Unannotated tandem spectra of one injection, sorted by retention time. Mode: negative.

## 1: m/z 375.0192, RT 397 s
strong (>30%): 168.029 375.021
medium (5-30%): 59.016 100.036 114.017 115.048 126.014 145.099 184.000 185.053 202.118 215.151 254.965 257.164 301.145 313.147 331.155

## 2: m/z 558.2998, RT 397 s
strong (>30%): 197.096 558.293
medium (5-30%): 87.004 89.020 100.038 101.029 119.042 153.059 179.074 214.046 300.175 418.174 418.189 484.227 511.272 514.199 514.298 528.276 528.292 540.286 541.244

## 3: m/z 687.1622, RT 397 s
strong (>30%): 169.033 433.147 465.116 467.139 511.123 558.309 609.174 687.153
medium (5-30%): 125.039 170.028 203.010 208.998 209.008 288.995 318.102 356.152 399.153 399.172 431.123 433.185 558.286 643.146

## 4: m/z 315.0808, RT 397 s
strong (>30%): 102.054 128.036 146.048 168.028

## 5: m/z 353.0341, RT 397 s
strong (>30%): 102.053 116.033 128.033 146.043
medium (5-30%): 87.005 99.058 114.053 115.030 143.044 147.047 168.026 183.998 186.037 202.007 212.142 272.091 285.034 307.018 316.995 317.015 334.978 335.006

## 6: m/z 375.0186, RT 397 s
strong (>30%): 168.026 301.157
medium (5-30%): 128.038 145.097 155.045 184.001 215.149
weak (<5%): 100.043 126.020 158.134 184.106 257.155

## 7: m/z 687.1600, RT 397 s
strong (>30%): 96.010 179.049 299.090
medium (5-30%): 127.052 153.069 169.022 170.024 170.037 197.053 202.064 203.014 224.069 281.123 307.094 325.099 325.117 399.164 433.156 445.140 465.131 609.167 687.164

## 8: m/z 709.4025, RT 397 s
strong (>30%): 709.393
weak (<5%): 169.025 224.132 299.080 325.107 399.018 418.166 433.156 437.251 467.130 489.208 511.132 609.170 620.367 621.292 666.289 679.377 680.344 687.153 687.304 692.330 707.120

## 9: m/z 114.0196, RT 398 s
strong (>30%): 42.001

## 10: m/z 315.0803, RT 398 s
strong (>30%): 102.057 128.034 146.046 168.029

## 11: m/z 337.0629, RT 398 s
strong (>30%): 128.036 146.046
medium (5-30%): 102.054 168.026

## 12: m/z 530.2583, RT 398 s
strong (>30%): 299.085 486.220 530.257
medium (5-30%): 96.007 119.033 127.052 137.030 153.064 167.047 179.045 184.072 197.066 197.112 201.099 202.062 202.078 202.086 224.061 241.094 307.099 325.115 369.140

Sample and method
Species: Homo sapiens
Mass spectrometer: ABI Sciex 6600 TripleTOF
Sample: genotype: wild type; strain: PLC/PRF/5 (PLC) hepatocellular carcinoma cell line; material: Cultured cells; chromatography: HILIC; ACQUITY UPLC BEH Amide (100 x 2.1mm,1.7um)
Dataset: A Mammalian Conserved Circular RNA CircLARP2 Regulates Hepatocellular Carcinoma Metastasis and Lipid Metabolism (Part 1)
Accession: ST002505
